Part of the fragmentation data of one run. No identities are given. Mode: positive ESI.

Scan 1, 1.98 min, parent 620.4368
Peak m/z;abundance
603.4730;100.0
133.0730;27.3
177.0080;23.4
277.1670;22.2
491.3020;17.5
89.0590;13.7
233.1640;11.1
164.9941;9.9
604.0300;9.9
221.1680;7.2
209.0941;6.2
303.3480;5.3
321.3550;5.1
585.5020;4.7
86.9801;4.3
120.9900;4.0
277.7870;4.0
255.3061;4.0

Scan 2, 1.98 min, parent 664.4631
Peak m/z;abundance
647.4600;100.0
89.0201;50.6
277.2290;47.6
133.0881;37.3
177.1630;25.3
233.1520;21.0
321.2510;14.1
535.5591;13.0
646.9860;11.1
612.4620;10.8
121.0590;9.2
165.0200;8.0
353.3661;6.4
303.2090;6.0
535.2161;5.9
646.5760;5.9
299.0830;5.4
221.1080;5.1

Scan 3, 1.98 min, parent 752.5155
Peak m/z;abundance
89.1220;100.0
277.2331;87.7
233.1850;83.5
735.4200;83.0
133.1010;78.3
131.0920;24.7
164.8811;22.4
259.2090;21.5
343.6911;16.9
209.0480;16.8
623.5670;16.0
276.7070;16.0
120.9761;15.4
174.9610;15.2
747.4640;14.7
502.5230;13.3
176.8850;13.0
221.0800;12.0

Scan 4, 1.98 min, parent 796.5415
Peak m/z;abundance
133.1010;100.0
779.4521;53.5
88.9880;44.9
233.1710;38.0
302.8410;19.3
647.5080;15.8
440.8451;15.6
761.6660;14.5
87.0850;12.8
176.8420;12.4
174.9730;12.2
259.0170;11.3
445.7650;11.0
164.9380;10.9
277.3340;10.8
251.1600;10.5
507.8110;9.4
223.1740;9.0

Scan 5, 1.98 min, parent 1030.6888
Peak m/z;abundance
133.0210;100.0
131.0630;84.6
360.9310;79.5
291.0170;73.1
291.3200;66.0
260.9870;55.9
163.1560;53.2
343.1740;48.5
191.0090;47.2
174.9591;46.8
167.1170;43.3
207.1710;38.2
466.9780;35.8
119.1350;35.7
246.9950;33.5
886.5760;33.0
887.4420;32.8
113.1070;29.7

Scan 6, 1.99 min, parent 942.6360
Peak m/z;abundance
133.1600;100.0
291.2101;75.3
247.2710;71.3
925.8230;50.0
925.4440;36.3
121.0110;25.5
335.2380;22.8
146.9000;19.8
130.8960;19.6
177.0990;18.5
174.9740;16.0
173.1360;15.1
265.1871;12.3
191.0510;12.1
397.1040;10.7
314.9741;10.6
166.9680;10.0
926.6020;8.9

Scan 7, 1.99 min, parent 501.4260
Peak m/z;abundance
86.0660;100.0
133.1200;61.4
163.0210;45.3
101.0560;30.6
124.9970;29.1
165.1470;22.5
149.0830;14.1
146.9710;12.4
180.9630;10.6
183.0760;9.7
184.0040;9.5
245.2800;8.9
277.3030;8.8
441.2080;8.4
144.9580;7.8
207.2000;7.7
166.0620;6.7
177.0460;6.3

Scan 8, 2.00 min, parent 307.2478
Peak m/z;abundance
59.0331;100.0
307.2480;33.7
173.1530;15.0
115.0711;8.8
117.0790;8.7
271.1660;4.7
85.0670;2.6

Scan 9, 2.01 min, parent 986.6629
Peak m/z;abundance
133.0411;100.0
969.6750;78.2
291.2061;55.7
247.1301;47.7
131.0801;27.4
309.3050;20.9
135.0930;18.7
175.0260;18.0
219.1100;16.9
677.5000;16.6
149.1881;14.7
970.8820;14.3
177.1110;12.5
557.3130;11.5
273.1910;11.0
623.5690;11.0
397.3020;10.7
283.1680;10.4

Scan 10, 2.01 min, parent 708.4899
Peak m/z;abundance
691.5140;100.0
133.1151;49.0
89.0440;42.4
277.2320;35.2
365.2210;21.4
177.0080;17.5
365.9700;16.2
87.0500;15.9
164.9010;14.6
233.0190;13.2
131.1260;11.3
191.1401;10.2
220.9950;9.6
321.0690;7.5
189.0061;6.9
183.8820;6.9
366.2960;6.8
116.9591;6.5

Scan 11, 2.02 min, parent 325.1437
Peak m/z;abundance
179.0251;100.0
207.1290;64.8
205.0160;21.8
251.1300;18.9
222.9800;5.8
279.0080;5.3
308.2920;3.6
164.9960;3.4
178.0770;3.4
307.0871;3.3
272.2251;2.5
232.9551;2.2

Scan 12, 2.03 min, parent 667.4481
Peak m/z;abundance
121.0850;100.0
132.9870;29.4
93.0850;21.3
89.0660;16.7
165.1770;9.4
155.1230;8.4
131.1650;8.0

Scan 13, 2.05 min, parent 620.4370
Peak m/z;abundance
603.4860;100.0
277.2530;36.3
133.0150;25.6
89.1220;20.6
177.0390;17.9
321.2650;12.3
491.2790;11.2
233.1270;11.0
87.0680;8.0
164.9940;5.7
303.2410;5.6
175.0860;4.6
131.0270;3.9
235.1221;3.8
191.0550;3.5
221.0901;3.3
603.0040;3.3
121.0671;3.1

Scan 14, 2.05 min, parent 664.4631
Peak m/z;abundance
133.1701;100.0
277.2610;94.1
647.4330;83.9
89.0900;59.0
177.0830;29.4
87.0990;20.8
233.2100;18.2
165.0610;17.4
149.1221;13.1
648.3820;13.0
321.3100;11.7
535.2740;10.5
211.2671;10.4
265.2560;10.2
131.1170;10.1
163.0711;9.5
409.2800;8.8
147.0740;7.9

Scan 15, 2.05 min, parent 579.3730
Peak m/z;abundance
120.9820;100.0
89.0570;37.7
93.1030;23.4
164.9050;23.3
133.0890;12.6
86.9270;5.0
106.9980;4.0
91.0000;3.4
147.0710;2.9
105.0560;2.9

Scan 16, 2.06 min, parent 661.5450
Peak m/z;abundance
133.0470;100.0
89.0351;64.6
121.0160;27.0
86.9950;20.1
247.2220;16.6
292.1501;14.3
193.2410;14.2
201.0460;13.3
291.0720;13.0
211.9130;12.1
150.0150;9.7
166.9730;7.9
147.0991;7.6
154.8100;7.3

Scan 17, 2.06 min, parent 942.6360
Peak m/z;abundance
133.1050;100.0
925.7590;80.1
177.1100;48.8
291.2590;35.9
163.1710;11.6
131.1311;10.9
112.9350;10.8
283.0321;10.5
335.3330;9.6
147.1031;8.2
210.9720;7.8
353.3440;7.8
467.0101;7.7
209.1480;7.5
235.0590;6.9
792.8801;6.8
175.1320;6.6
219.1681;6.5

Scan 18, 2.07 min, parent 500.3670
Peak m/z;abundance
86.1200;100.0
162.9541;44.9
441.2960;32.0
125.0261;20.5
181.1010;16.7
89.0580;15.4
133.1110;12.7
121.0841;12.4
101.0961;7.8
92.9540;7.4
71.0700;7.2
165.1050;6.7
134.9580;6.7
442.4041;6.3
107.0910;6.2
305.1721;5.9
166.0770;4.7
184.0950;4.5

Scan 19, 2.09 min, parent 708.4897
Peak m/z;abundance
691.5060;100.0
277.1720;71.9
89.0061;51.2
177.0500;30.1
233.2350;25.2
165.0481;20.2
87.0190;16.9
121.1101;16.4
321.2970;15.3
147.0380;14.3
353.0460;12.4
692.0281;12.3
131.1160;11.2
255.2630;8.9
365.8650;7.5
221.0140;7.4
254.8600;7.0
209.0080;6.8

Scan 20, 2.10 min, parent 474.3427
Peak m/z;abundance
457.3110;100.0
345.2010;69.4
133.0631;14.4
458.1301;11.4
345.6931;9.6
89.0121;7.7
101.1241;7.2
245.2491;6.5
337.9391;6.3
383.1850;4.5
221.0810;4.4
164.9750;4.1
371.3440;4.0
271.1670;4.0
209.1070;3.3
346.0620;2.8
321.0360;2.7
433.3140;2.6

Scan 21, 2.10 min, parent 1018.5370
Peak m/z;abundance
385.1160;100.0
429.1411;77.1
473.0230;35.1
291.2631;26.1
429.4920;10.7
816.5210;10.6
120.8730;8.2
646.9700;7.6
653.0560;7.2
425.6640;6.1
617.7910;5.6
517.5720;5.2
341.2310;4.9
357.0990;4.9
317.2261;4.6
265.2420;4.4
147.1570;4.2
517.0920;4.0

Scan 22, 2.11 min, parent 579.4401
Peak m/z;abundance
121.1040;100.0
89.0820;47.5
165.0441;26.2
133.1200;19.8
122.0420;15.5
93.0170;8.3
91.0200;3.9

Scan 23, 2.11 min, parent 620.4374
Peak m/z;abundance
603.4020;100.0
277.1841;37.7
133.0311;35.8
89.0960;27.6
233.2601;20.8
177.0740;15.6
491.3010;13.2
164.9890;11.4
321.2480;8.4
87.0220;7.9
175.0500;5.0
121.0680;4.7
191.0840;4.0
303.2490;3.9
259.1820;3.7
221.1780;3.7
131.1110;3.7
235.1990;3.5

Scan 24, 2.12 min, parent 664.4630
Peak m/z;abundance
133.0501;100.0
647.4321;69.5
277.1820;48.2
89.1000;33.1
177.0920;22.8
86.9810;22.7
233.2410;18.2
275.1800;10.4
323.0661;8.2
353.1580;7.9
191.0220;7.7
303.2500;7.3
221.1511;7.0
309.1850;6.8
131.0150;6.7
259.1390;6.7
315.2540;6.4
319.1750;6.4

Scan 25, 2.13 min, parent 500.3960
Peak m/z;abundance
86.0601;100.0
163.0110;41.3
125.0130;27.5
441.2290;18.4
181.0660;10.7
184.0770;10.5
121.1560;9.3
79.0321;7.2
132.9990;6.4
89.0360;6.0
145.1310;5.9
165.9880;5.2
87.0740;5.0
95.0420;5.0
119.1000;4.5
71.0840;4.2
92.9760;3.9
442.2431;3.8

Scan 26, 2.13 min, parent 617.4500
Peak m/z;abundance
89.0411;100.0
133.0840;55.5
247.1730;54.6
121.1160;43.9
291.2520;24.0
147.0570;22.6
87.0080;21.0
149.0210;16.8
165.0381;15.4
163.0390;12.2
85.0141;11.6
135.1460;9.7
248.2311;6.7
174.9090;6.7
292.3150;6.3
177.1341;6.2
93.0250;4.9
118.9751;3.5

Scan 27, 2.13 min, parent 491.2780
Peak m/z;abundance
121.0500;100.0
89.0780;32.2
165.0840;17.0
147.1631;4.0
209.2190;3.3
133.0810;2.2
121.9840;2.1

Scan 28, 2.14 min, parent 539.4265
Peak m/z;abundance
240.3051;100.0
522.4800;98.0
239.9560;11.1
522.0800;7.0
494.4110;6.6
523.5560;3.7
521.4070;2.5

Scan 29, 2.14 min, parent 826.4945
Peak m/z;abundance
237.0790;100.0
193.1150;27.6
184.0101;25.6
369.2211;12.4
133.1730;10.4
325.0461;7.7
413.2060;6.7
369.9710;6.3
792.2761;5.8
780.5190;5.7
642.4640;5.6
662.4850;5.6
162.9720;4.9
247.2550;4.3
316.0381;4.2
483.3180;4.1
720.3500;4.1
116.0730;3.1

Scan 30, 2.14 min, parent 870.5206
Peak m/z;abundance
237.0980;100.0
193.0041;30.6
291.2260;26.7
853.6310;11.8
835.5590;7.1
236.7690;6.5
317.3570;5.3
439.0280;5.2
280.9690;5.0
610.9890;4.5
279.9780;4.4
287.0290;4.4
191.1110;4.2
247.2031;4.1
401.1970;4.0
177.1760;3.9
734.8870;3.8
369.1740;3.6

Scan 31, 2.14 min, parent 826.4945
Peak m/z;abundance
791.5540;100.0
808.6200;56.6
237.0580;49.9
809.5880;41.6
665.4270;21.8
790.4950;20.2
325.1650;17.1
281.2090;12.0
810.0760;10.9
413.1761;10.9
291.2001;10.2
457.2040;8.4
774.5071;8.3
690.8491;7.4
369.0421;5.8
690.4041;5.6
792.2501;5.5
810.4100;5.1

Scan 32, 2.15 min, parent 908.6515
Peak m/z;abundance
908.6470;100.0
133.1140;45.6
891.5320;20.9
177.1111;17.9
220.9930;13.2
355.0720;9.1
723.4190;7.0
359.0881;6.1
356.9320;5.9
356.0430;5.7
257.2380;5.0
430.2141;4.4
104.9840;4.3
329.1690;4.1
431.2360;3.9
795.0020;3.8
301.0150;3.7
419.2620;3.4

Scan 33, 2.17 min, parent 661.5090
Peak m/z;abundance
89.0640;100.0
247.1871;52.0
133.0891;46.9
121.0930;29.9
85.0971;23.0
291.2451;20.8
147.0390;20.3
87.0591;18.7
149.1111;13.5
165.1010;10.4
135.0821;10.2
163.1241;8.9
177.1180;5.5
248.1951;5.0
119.0580;4.7
131.1230;3.8
191.1320;3.6
193.1411;3.0

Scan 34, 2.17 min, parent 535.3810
Peak m/z;abundance
121.0810;100.0
89.0640;46.7
165.1060;23.4
133.0981;22.9
93.1070;11.2
86.9880;5.8
147.1010;5.8
149.0140;3.3
119.1310;2.5
135.1120;2.4
121.9851;2.1
103.0840;2.1

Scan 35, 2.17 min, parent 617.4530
Peak m/z;abundance
89.0861;100.0
247.2830;69.3
121.0010;41.2
132.9581;38.4
291.1030;21.2
165.0730;20.6
177.0700;19.1
87.0730;14.9
147.0221;14.7
163.1450;14.0
149.0330;13.0
148.0160;6.8
173.1510;5.7
135.0990;4.3
516.5440;4.0
248.2090;3.7
371.2000;2.6
231.1650;2.4

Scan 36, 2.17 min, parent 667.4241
Peak m/z;abundance
121.1310;100.0
89.0900;38.2
133.0860;22.7
87.0510;18.2
165.0140;11.3
121.9501;5.6
117.0070;4.1

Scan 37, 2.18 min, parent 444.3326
Peak m/z;abundance
427.3680;100.0
315.1890;88.5
133.1091;18.5
88.9950;14.6
165.0880;14.5
121.0551;11.6
209.1111;10.4
277.2360;9.9
233.1581;5.3
177.1190;5.3
227.1111;2.7
147.0640;2.2
271.0891;2.1
321.2860;2.1

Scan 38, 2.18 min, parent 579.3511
Peak m/z;abundance
121.0171;100.0
89.0870;56.9
165.0180;28.2
93.1040;25.2
133.0030;17.9
147.0950;17.7
87.0290;16.0
119.1580;11.1
77.1031;6.7
177.0710;4.6

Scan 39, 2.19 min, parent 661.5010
Peak m/z;abundance
89.0490;100.0
133.1210;60.8
247.1501;56.7
86.9790;55.4
121.0440;52.9
85.1021;28.3
291.3151;20.6
177.1160;19.2
135.0320;17.8
173.1990;10.6
391.4470;9.7
659.9670;9.3
642.4110;9.2
93.0110;8.9
165.0421;6.8

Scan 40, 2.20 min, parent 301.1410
Peak m/z;abundance
245.1000;100.0
285.1090;59.4
284.1390;53.8
283.1761;50.1
254.7520;43.0
164.9560;27.8
241.2990;19.4
265.1861;12.2
232.8940;10.6
255.2361;8.8
170.9321;8.8
184.2060;8.6
189.0010;8.0
158.9491;6.7
203.0230;6.2
104.0751;6.1
173.1810;5.9
272.1860;5.0

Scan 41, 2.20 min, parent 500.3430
Peak m/z;abundance
86.0270;100.0
162.9760;44.3
124.9801;28.1
441.2550;19.2
180.9610;9.6
184.2311;8.4
442.3410;7.5
135.1490;6.7
121.0810;6.1
93.0990;5.9
71.0480;5.7
78.9950;4.4
175.1100;4.0
89.0420;3.9
81.0020;3.8
164.9720;3.6
102.9141;3.5
165.9570;3.4

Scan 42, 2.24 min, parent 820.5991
Peak m/z;abundance
133.0361;100.0
88.9960;68.9
803.6880;67.9
177.0960;35.9
257.2491;24.6
301.2810;23.5
221.2381;9.5
161.0761;8.1
265.0920;7.9
803.0831;5.9
635.4061;5.7
223.2210;5.4
353.3190;4.6
131.0011;4.1
716.3060;3.8
601.4400;3.5
283.1580;3.4
241.3061;3.1

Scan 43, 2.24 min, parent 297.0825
Peak m/z;abundance
281.0870;100.0
282.9380;24.5
265.0000;5.8
266.8481;3.9
279.2140;2.8
282.1711;2.8
225.0170;2.5
281.6920;2.4
73.0031;2.2
109.0580;2.2

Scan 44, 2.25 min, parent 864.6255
Peak m/z;abundance
133.0930;100.0
177.1170;61.7
847.6250;58.4
117.1421;22.4
301.1370;20.0
257.2450;19.1
221.1951;14.6
161.0740;12.1
282.9571;11.7
670.0231;10.5
679.3160;9.1
743.5790;8.2
539.2650;7.9
130.9641;7.0
847.1591;7.0
110.9830;6.2
489.4790;6.0
675.4070;6.0

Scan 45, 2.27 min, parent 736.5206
Peak m/z;abundance
133.0800;100.0
719.5570;76.5
89.0421;67.1
305.0851;45.1
261.0851;23.4
177.1940;21.9
86.9200;21.8
121.0700;16.5
349.1930;15.9
147.0380;11.5
434.9140;11.5
331.4021;10.0
253.8420;9.6
148.8880;9.1
165.0421;8.9
287.1560;8.9
131.1010;8.7
84.9891;8.4

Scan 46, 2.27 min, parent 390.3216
Peak m/z;abundance
240.2531;100.0
224.0930;32.7
299.9470;21.7
223.0950;19.4
226.0341;16.7
282.0640;13.5
224.9561;13.4
149.0240;7.7
362.4171;7.3
150.0020;6.1
298.1111;5.2
299.0521;4.4
168.0300;4.0
356.1410;4.0
212.2290;3.7
281.1360;3.2
167.0730;2.8

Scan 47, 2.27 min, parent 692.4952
Peak m/z;abundance
675.4560;100.0
305.3201;74.3
132.9510;59.8
89.0601;49.7
177.1761;36.6
535.3981;20.5
261.1720;20.3
676.1430;17.9
121.0140;16.4
165.1190;15.7
147.1770;15.5
191.0610;14.4
349.3310;13.3
148.9910;11.7
523.7671;9.7
131.0570;8.7
235.0181;7.4
87.1180;7.1

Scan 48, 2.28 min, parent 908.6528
Peak m/z;abundance
133.0220;100.0
177.0720;38.0
891.7000;27.8
300.0030;24.5
355.0870;22.9
301.2451;21.3
772.7570;20.7
297.7860;14.9
257.2770;12.6
225.0660;12.5
872.4850;11.4
415.2760;11.3
343.1170;11.1
282.8951;11.1
360.4180;11.0
429.0700;9.1
160.8500;9.1
220.9160;8.2

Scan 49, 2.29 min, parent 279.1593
Peak m/z;abundance
149.0181;100.0
56.9990;14.5
223.0211;5.0
251.0180;4.9
166.9680;4.2

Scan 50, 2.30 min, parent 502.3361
Peak m/z;abundance
86.0400;100.0
443.3020;42.2
162.9710;27.1
133.1570;14.1
181.1681;13.2
124.8910;13.2
83.0730;12.3
94.9610;12.3
86.9690;8.1
121.1080;7.2
106.9690;5.6
109.1351;5.4
444.3000;4.5
164.8660;4.4
402.9810;4.0
184.1410;3.8
89.0030;3.7
384.0080;3.4

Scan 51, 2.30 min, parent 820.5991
Peak m/z;abundance
133.0150;100.0
89.1261;95.7
803.6390;58.8
257.2560;36.4
177.0130;28.3
117.0931;19.1
131.0300;14.6
301.2650;14.5
397.1510;11.2
213.2571;9.5
635.4000;9.1
221.0961;8.3
265.2380;8.3
309.2431;8.0
97.0771;7.7
184.0330;5.3
161.0031;5.0
671.4820;4.9

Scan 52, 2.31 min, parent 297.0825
Peak m/z;abundance
281.0430;100.0
283.0511;31.2
279.2670;7.8
266.9550;5.9
282.3460;4.2
225.0770;3.3
90.9690;2.7

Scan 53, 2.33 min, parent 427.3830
Peak m/z;abundance
121.0640;100.0
89.0810;79.0
165.1250;37.2
233.1700;32.8
133.0730;24.3
147.1050;15.0
277.2291;10.1
177.0640;7.7
93.0610;7.0
149.0750;4.6
119.0370;4.4
163.1070;4.2
87.0390;3.4
135.1181;2.9
209.0480;2.7

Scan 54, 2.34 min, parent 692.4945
Peak m/z;abundance
675.5031;100.0
133.0751;80.4
89.0741;73.4
305.2770;64.9
177.0680;34.1
261.2600;28.0
165.0990;17.6
535.3370;16.6
85.0331;15.8
87.1100;12.7
235.1600;12.5
209.0960;11.9
349.3200;9.2
121.1260;9.2
308.8741;7.9
147.0060;7.3
175.0300;7.2
221.1650;6.7

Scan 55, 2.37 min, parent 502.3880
Peak m/z;abundance
443.2350;100.0
162.9281;99.6
125.0051;68.1
181.0430;26.6
81.0440;22.3
95.0220;19.2
183.9970;17.4
166.0760;13.2
70.9760;12.0
443.9030;11.3
97.0260;10.3
444.2360;9.4
135.1521;9.0
147.0910;8.6
240.0590;7.7
121.1500;7.6
89.0480;7.3
133.0720;7.2

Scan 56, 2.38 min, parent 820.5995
Peak m/z;abundance
820.5911;100.0
89.0240;46.0
133.0201;40.0
803.6500;35.2
177.0670;14.4
301.2370;10.0
265.0840;9.7
257.2480;9.7
221.0881;8.9
117.1510;6.6
97.1120;3.8
547.1570;3.2
175.1580;3.1
627.5450;2.9
595.4760;2.4
283.2080;2.1
487.2680;1.8
804.3630;1.8

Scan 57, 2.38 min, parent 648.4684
Peak m/z;abundance
631.4850;100.0
133.0500;53.4
305.2470;48.5
89.0311;41.4
177.1020;32.8
261.2121;25.4
491.3661;19.8
349.2600;14.5
165.0880;8.6
287.2270;8.1
184.1090;7.2
121.0660;7.2
131.1170;6.6
146.9911;6.5
209.0820;6.4
235.1171;6.3
632.2070;5.8
175.1120;5.4

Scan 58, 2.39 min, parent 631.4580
Peak m/z;abundance
89.0261;100.0
133.0701;59.5
261.1780;56.2
121.0451;34.8
305.2330;20.1
147.0820;17.9
87.0200;16.9
165.0690;16.3
163.0590;12.8
149.0531;12.7
135.0770;12.5
262.2230;8.6
130.9650;4.9
145.0180;4.2
90.0980;3.3
122.0990;3.1
93.0550;2.8
118.9810;2.8

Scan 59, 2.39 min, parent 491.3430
Peak m/z;abundance
121.0290;100.0
89.0760;48.3
165.1270;10.0
77.0520;6.2
73.0300;2.6
89.9510;2.5

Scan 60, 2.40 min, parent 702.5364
Peak m/z;abundance
685.5360;100.0
89.0670;73.6
133.0650;68.6
177.0601;37.3
315.2430;14.5
503.3390;10.8
87.0330;10.6
221.2170;7.2
116.9580;6.8
327.2020;6.1
309.1341;6.1
641.4060;6.1
175.0500;5.9
271.0740;5.3
465.4371;4.2
135.0211;4.2
161.1281;3.5
183.2120;3.5

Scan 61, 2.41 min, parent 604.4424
Peak m/z;abundance
587.4091;100.0
133.0900;52.7
305.2411;32.6
89.0390;31.4
177.0540;24.4
447.3290;23.7
165.0420;16.2
261.1901;13.8
87.0500;8.2
85.1220;7.6
349.2120;7.5
121.0410;6.7
146.9700;5.9
331.3100;5.1
131.0370;4.7
255.2371;4.2
587.9610;3.9
191.0591;3.8

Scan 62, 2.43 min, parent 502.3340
Peak m/z;abundance
86.1160;100.0
163.0240;38.5
443.3441;22.5
125.0260;18.1
181.0040;11.6
444.2370;8.6
184.1171;8.1
81.0390;7.3
70.9640;6.5
147.0780;4.3
87.1191;3.9
133.0200;3.8
123.1021;3.7
109.1441;3.7
307.3750;3.5
82.9650;3.3
165.9220;3.0
175.0041;2.8

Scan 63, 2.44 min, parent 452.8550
Peak m/z;abundance
385.2210;100.0
317.1320;56.2
248.9260;18.1
266.9670;15.4
386.2560;5.8
290.7360;5.3
384.9120;5.0

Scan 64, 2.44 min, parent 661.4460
Peak m/z;abundance
89.0930;100.0
132.9790;65.9
247.0540;40.9
149.0830;27.6
85.0730;23.1
435.1680;16.5
121.1150;15.2
162.9660;15.1
210.8841;14.0
190.9420;12.2
165.0550;8.4
177.0690;7.2
291.2590;7.0
135.0580;7.0
147.1370;6.9
248.1450;6.7
152.1031;5.7
132.0080;5.2

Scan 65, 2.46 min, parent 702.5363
Peak m/z;abundance
685.5690;100.0
133.0641;88.5
89.0691;76.7
177.1250;31.6
503.3710;22.0
85.0760;18.7
221.0601;11.3
271.3100;11.0
86.9961;10.4
117.1050;7.6
265.2791;7.1
160.9450;6.3
130.9790;5.4
283.1931;5.1
309.1830;4.7
315.3021;4.5
175.1560;4.3
465.4590;3.9

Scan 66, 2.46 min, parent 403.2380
Peak m/z;abundance
121.0760;100.0
89.0430;47.8
92.9940;24.7
133.0651;17.6
165.0150;12.8
91.1171;4.5
103.0620;3.5
122.0450;3.3
146.9630;2.7
77.0191;2.3
166.2150;2.1

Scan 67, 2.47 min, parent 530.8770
Peak m/z;abundance
89.0280;100.0
133.1290;50.4
121.1001;43.1
248.2020;27.2
247.2350;25.0
165.0380;23.8
90.0630;10.2
292.3060;10.0
134.0711;9.9
86.0780;9.3
291.1480;9.3
148.0400;9.1
147.1020;8.8
166.0680;8.2
135.0590;7.9
149.0031;7.0
177.0420;6.7
72.0330;5.3

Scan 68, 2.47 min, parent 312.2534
Peak m/z;abundance
183.1001;100.0
121.0890;21.6
165.1131;11.6
89.1040;11.5
95.0990;5.5

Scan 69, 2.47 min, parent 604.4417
Peak m/z;abundance
587.4530;100.0
133.1131;58.0
305.2770;52.7
89.0731;32.9
447.2860;27.2
177.0361;20.7
121.1000;13.5
261.1670;12.8
209.1540;10.6
349.2990;10.4
165.0231;10.0
221.0950;6.5
85.1000;6.4
87.0050;6.1
253.0040;4.8
287.2670;4.7
359.2830;4.6
447.6951;3.8

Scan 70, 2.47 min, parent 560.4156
Peak m/z;abundance
543.4490;100.0
133.0980;93.2
403.3000;78.9
89.0711;69.3
305.2420;65.8
121.1100;38.9
165.1390;26.2
261.2010;23.6
85.0680;21.9
349.2061;21.5
191.2281;20.8
177.0920;19.0
209.0961;17.8
315.2860;16.3
221.0610;12.4
147.0671;10.8
288.9140;10.5
314.9620;8.6

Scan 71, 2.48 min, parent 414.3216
Peak m/z;abundance
271.1281;100.0
165.0850;27.4
133.1250;18.8
121.0920;18.0
397.1300;13.8
89.0530;11.4
209.0741;8.6
177.0350;8.3
397.4820;8.2
85.0770;4.5
291.3501;4.2
271.7591;3.8
285.0940;3.5
147.1000;2.9
227.1470;2.6
398.1100;2.1

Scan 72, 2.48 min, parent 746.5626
Peak m/z;abundance
133.1380;100.0
89.0501;94.7
729.5970;90.6
177.1091;44.1
117.1471;35.0
85.1220;34.8
547.2770;29.8
87.0140;13.7
265.3300;11.3
547.9970;10.5
730.8480;10.0
685.6590;10.0
591.0340;7.6
441.3300;7.1
610.4211;6.8
587.9200;6.6
223.1590;6.3
730.3360;6.3

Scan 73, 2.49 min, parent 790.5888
Peak m/z;abundance
773.7160;100.0
133.0541;78.9
89.0441;58.7
591.4530;26.8
315.2691;25.4
117.1060;24.3
177.0770;18.1
87.0200;12.7
353.0720;11.3
184.1560;10.6
179.1330;9.1
609.2080;7.9
416.2500;7.4
676.3671;7.3
309.1490;6.8
535.3480;5.2
729.5300;5.0
612.4120;4.9

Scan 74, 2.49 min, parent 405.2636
Peak m/z;abundance
127.0650;100.0
149.0490;31.0
109.0471;29.2
71.0230;8.3
325.2720;3.9
346.9920;2.8
218.9560;2.0

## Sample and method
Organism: Komagataella phaffii
Acquired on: Orbitrap ID-X
Sample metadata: material: yeast cells; method: reverse phase, positive mode, MSn (MS3) on Orbitrap ID-X
Data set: Komagataella phaffii lipids RP IDX
